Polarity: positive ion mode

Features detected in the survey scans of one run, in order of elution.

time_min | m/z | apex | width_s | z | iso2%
17.70 | 853.463 | 2.7e1 | 8 | - | -
17.70 | 1045.756 | 2.6e1 | 9 | - | -
17.70 | 712.687 | 2.3e1 | 4 | - | -
17.70 | 907.816 | 2.0e1 | 4 | - | -
17.70 | 1126.757 | 2.0e1 | 5 | - | -
17.70 | 571.483 | 2.0e1 | 7 | - | -
17.70 | 338.345 | 1.9e1 | 6 | - | -
17.70 | 1120.811 | 1.9e1 | 4 | - | -
17.71 | 938.763 | 5.2e1 | 12 | - | -
17.71 | 666.813 | 3.7e1 | 6 | - | -
17.71 | 560.508 | 3.6e1 | 5 | - | -
17.71 | 1314.737 | 2.9e1 | 8 | - | -
17.71 | 786.798 | 2.8e1 | 8 | - | -
17.71 | 822.971 | 2.1e1 | 10 | - | -
17.72 | 642.595 | 5.0e1 | 10 | - | -
17.72 | 945.821 | 4.5e1 | 5 | - | -
17.72 | 670.613 | 4.2e1 | 6 | 1 | -
17.72 | 614.557 | 4.1e1 | 4 | - | -
17.72 | 629.577 | 3.6e1 | 4 | - | -
17.72 | 1074.736 | 3.4e1 | 4 | - | -
17.72 | 559.492 | 3.3e1 | 5 | - | -
17.72 | 537.515 | 2.8e1 | 2 | - | -
17.72 | 1232.756 | 2.3e1 | 3 | - | -
17.72 | 523.490 | 2.2e1 | 6 | - | -
17.72 | 536.512 | 4.9e1 | 4 | - | -
17.72 | 665.664 | 3.1e1 | 4 | - | -
17.72 | 1149.764 | 2.9e1 | 5 | - | -
17.72 | 413.262 | 2.9e1 | 5 | - | -
17.72 | 567.881 | 1.7e1 | 4 | - | -
17.72 | 1353.711 | 1.7e1 | 5 | - | -
17.73 | 562.527 | 5.8e1 | 7 | - | -
17.73 | 242.926 | 3.2e1 | 5 | - | -
17.73 | 627.559 | 3.2e1 | 3 | - | -
17.73 | 229.139 | 3.1e1 | 12 | - | -
17.73 | 553.543 | 3.0e1 | 5 | - | -
17.73 | 742.709 | 2.8e1 | 5 | - | -
17.73 | 1223.732 | 2.0e1 | 5 | - | -
17.73 | 227.956 | 1.6e1 | 3 | - | -
17.74 | 663.643 | 4.8e1 | 8 | - | -
17.74 | 684.641 | 3.9e1 | 4 | - | -
17.74 | 522.505 | 3.7e1 | 6 | - | -
17.74 | 572.506 | 2.8e1 | 11 | - | -
17.74 | 703.859 | 2.4e1 | 7 | - | -
17.74 | 1058.788 | 1.5e1 | 5 | - | -
17.75 | 623.627 | 5.3e1 | 4 | - | -
17.75 | 588.547 | 5.1e1 | 13 | - | -
17.75 | 538.534 | 4.9e1 | 7 | - | -
17.75 | 574.528 | 4.6e1 | 12 | - | -
17.75 | 129.990 | 4.5e1 | 5 | - | -
17.75 | 563.526 | 4.2e1 | 5 | - | -
17.75 | 613.541 | 3.9e1 | 5 | - | -
17.75 | 586.533 | 3.3e1 | 9 | - | -
17.75 | 701.664 | 2.9e1 | 3 | - | -
17.75 | 535.488 | 2.8e1 | 9 | - | -
17.75 | 766.730 | 2.3e1 | 5 | - | -
17.75 | 1317.714 | 2.3e1 | 6 | - | -
17.75 | 970.719 | 1.7e1 | 5 | - | -
17.75 | 712.880 | 1.3e1 | 3 | - | -
17.76 | 649.631 | 5.4e1 | 6 | - | -
17.76 | 593.567 | 5.0e1 | 4 | - | -
17.76 | 704.703 | 4.9e1 | 4 | - | -
17.76 | 617.567 | 4.7e1 | 3 | - | -
17.76 | 548.518 | 4.2e1 | 13 | - | -
17.76 | 685.622 | 3.2e1 | 9 | - | -
17.76 | 575.533 | 3.1e1 | 9 | - | -
17.76 | 512.517 | 3.1e1 | 6 | - | -
17.76 | 570.581 | 3.1e1 | 6 | - | -
17.76 | 215.124 | 2.8e1 | 10 | - | -
17.76 | 532.476 | 2.6e1 | 7 | - | -
17.77 | 616.578 | 5.5e1 | 4 | - | -
17.77 | 595.590 | 5.3e1 | 6 | - | -
17.77 | 591.561 | 5.2e1 | 6 | - | -
17.77 | 603.557 | 5.2e1 | 6 | - | -
17.77 | 645.605 | 4.9e1 | 3 | - | -
17.77 | 567.566 | 4.7e1 | 3 | - | -
17.77 | 615.556 | 4.5e1 | 8 | - | -
17.77 | 600.542 | 4.4e1 | 5 | - | -
17.77 | 670.620 | 4.2e1 | 3 | - | -
17.77 | 546.501 | 3.3e1 | 8 | - | -
17.77 | 587.529 | 3.2e1 | 3 | - | -
17.77 | 540.547 | 5.7e1 | 6 | - | -
17.77 | 273.171 | 4.0e1 | 2 | - | -
17.77 | 1221.735 | 3.4e1 | 5 | - | -
17.77 | 539.529 | 3.0e1 | 4 | - | -
17.77 | 909.786 | 2.9e1 | 8 | - | -
17.77 | 421.337 | 2.2e1 | 3 | - | -
17.78 | 565.544 | 4.4e1 | 4 | - | -
17.78 | 551.530 | 4.1e1 | 8 | - | -
17.78 | 526.529 | 3.7e1 | 12 | - | -
17.78 | 525.516 | 3.1e1 | 4 | - | -
17.79 | 579.557 | 5.9e1 | 9 | - | -
17.79 | 686.651 | 5.3e1 | 8 | - | -
17.79 | 577.540 | 5.1e1 | 20 | - | -
17.79 | 688.671 | 4.8e1 | 5 | - | -
17.79 | 523.501 | 2.4e1 | 5 | - | -
17.79 | 530.470 | 2.1e1 | 5 | - | -
17.79 | 558.491 | 2.1e1 | 5 | - | -
17.79 | 585.617 | 1.7e1 | 4 | - | -
17.80 | 661.642 | 4.3e1 | 3 | - | -
17.83 | 137.965 | 4.1e1 | 6 | - | -
17.83 | 109.966 | 2.4e1 | 7 | - | -
17.83 | 285.901 | 4.1e1 | 2 | - | -
17.83 | 516.724 | 3.2e1 | 3 | - | -
17.83 | 520.719 | 2.9e1 | 5 | - | -
17.83 | 477.714 | 2.0e1 | 5 | - | -
17.84 | 479.715 | 2.8e1 | 4 | - | -
17.85 | 112.961 | 5.4e1 | 2 | - | -
17.86 | 359.816 | 2.1e1 | 6 | - | -
17.86 | 547.656 | 1.6e1 | 4 | - | -
17.86 | 352.838 | 1.5e1 | 3 | - | -
17.87 | 446.721 | 2.8e1 | 6 | - | -
17.88 | 312.805 | 3.9e1 | 5 | - | -
17.88 | 546.644 | 2.6e1 | 5 | - | -
17.88 | 425.759 | 5.8e1 | 4 | - | -
17.88 | 397.737 | 3.3e1 | 3 | - | -
17.88 | 211.891 | 1.7e1 | 4 | - | -
17.88 | 399.831 | 1.4e1 | 4 | - | -
17.89 | 429.737 | 4.3e1 | 3 | - | -
17.89 | 525.683 | 3.6e1 | 5 | - | -
17.89 | 342.808 | 2.5e1 | 3 | - | -
17.89 | 133.932 | 2.4e1 | 4 | - | -
17.89 | 339.824 | 2.1e1 | 4 | - | -
17.89 | 293.857 | 2.0e1 | 4 | - | -
17.90 | 131.931 | 5.0e1 | 4 | - | -
17.90 | 172.959 | 4.3e1 | 4 | - | -
17.90 | 214.894 | 2.6e1 | 5 | - | -
17.90 | 426.753 | 2.5e1 | 3 | - | -
17.90 | 272.882 | 2.1e1 | 5 | - | -
17.90 | 155.977 | 2.1e1 | 5 | - | -
17.90 | 454.754 | 1.7e1 | 4 | - | -
17.90 | 534.651 | 1.6e1 | 4 | - | -
17.90 | 291.855 | 1.3e1 | 5 | - | -
17.91 | 203.972 | 1.8e1 | 3 | - | -
17.92 | 163.989 | 2.7e1 | 7 | - | -
17.92 | 391.784 | 2.4e1 | 4 | - | -
17.93 | 420.787 | 3.6e1 | 4 | - | -
17.93 | 110.522 | 3.6e1 | 6 | - | -
17.93 | 126.963 | 3.5e1 | 5 | - | -
17.93 | 124.956 | 1.7e1 | 4 | - | -
17.94 | 145.930 | 5.8e1 | 5 | - | -
17.94 | 453.776 | 4.7e1 | 4 | - | -
17.94 | 156.967 | 4.4e1 | 5 | - | -
17.94 | 143.957 | 3.3e1 | 4 | - | -
17.94 | 127.969 | 2.2e1 | 3 | - | -
17.94 | 140.995 | 2.1e1 | 3 | - | -
17.94 | 363.789 | 1.5e1 | 3 | - | -
17.94 | 142.962 | 4.6e1 | 2 | - | -
17.94 | 140.959 | 2.5e1 | 5 | - | -
17.94 | 117.938 | 2.2e1 | 11 | - | -
17.94 | 122.965 | 1.2e1 | 6 | - | -
17.94 | 158.001 | 1.2e1 | 7 | - | -
17.94 | 208.418 | 1.1e1 | 6 | - | -
17.95 | 146.973 | 2.1e1 | 4 | - | -
17.95 | 153.000 | 1.9e1 | 8 | - | -
17.95 | 136.462 | 1.6e1 | 2 | - | -
17.95 | 160.961 | 1.5e1 | 4 | - | -
17.96 | 230.898 | 1.4e1 | 6 | - | -
17.97 | 206.436 | 1.7e1 | 4 | - | -
17.97 | 191.932 | 1.3e1 | 4 | - | -
17.98 | 127.457 | 2.0e1 | 9 | - | -
17.98 | 134.474 | 1.6e1 | 3 | - | -
17.99 | 100.509 | 1.9e1 | 19 | - | -
17.99 | 225.892 | 1.6e1 | 5 | - | -
17.99 | 129.957 | 1.2e1 | 7 | - | -
17.99 | 334.868 | 5.6e1 | 4 | - | -
17.99 | 210.924 | 4.9e1 | 8 | - | -
17.99 | 310.846 | 4.5e1 | 3 | - | -
18.00 | 385.825 | 5.2e1 | 11 | - | -
18.00 | 607.656 | 2.3e1 | 2 | - | -
18.00 | 249.390 | 2.1e1 | 10 | - | -
18.00 | 223.915 | 1.9e1 | 5 | - | -
18.00 | 308.856 | 1.9e1 | 6 | - | -
18.00 | 405.786 | 1.8e1 | 3 | - | -
18.01 | 110.519 | 3.7e1 | 14 | - | -
18.01 | 386.828 | 2.8e1 | 8 | - | -
18.01 | 455.767 | 2.7e1 | 7 | - | -
18.01 | 133.972 | 2.3e1 | 12 | - | -
18.01 | 249.385 | 1.8e1 | 5 | - | -
18.01 | 345.840 | 1.7e1 | 5 | - | -
18.02 | 579.659 | 1.3e1 | 3 | - | -
18.03 | 334.873 | 5.5e1 | 8 | - | -
18.03 | 155.994 | 2.1e1 | 4 | - | -
18.03 | 387.821 | 1.8e1 | 5 | - | -
18.03 | 153.951 | 1.5e1 | 7 | - | -
18.03 | 148.976 | 1.3e1 | 3 | - | -
18.04 | 350.876 | 2.2e1 | 6 | - | -
18.04 | 426.836 | 2.1e1 | 7 | - | -
18.04 | 503.747 | 1.9e1 | 6 | - | -
18.04 | 307.856 | 1.6e1 | 5 | - | -
18.05 | 112.959 | 5.5e1 | 15 | - | -
18.05 | 310.848 | 4.7e1 | 16 | - | -
18.05 | 305.870 | 4.2e1 | 6 | - | -
18.05 | 223.911 | 2.6e1 | 4 | - | -
18.05 | 486.770 | 1.4e1 | 3 | - | -
18.05 | 230.894 | 1.2e1 | 5 | - | -
18.05 | 186.463 | 1.1e1 | 4 | - | -
18.05 | 159.970 | 5.5e1 | 10 | - | -
18.05 | 169.979 | 3.0e1 | 7 | - | -
18.05 | 304.883 | 2.0e1 | 7 | - | -
18.05 | 301.841 | 1.7e1 | 5 | - | -
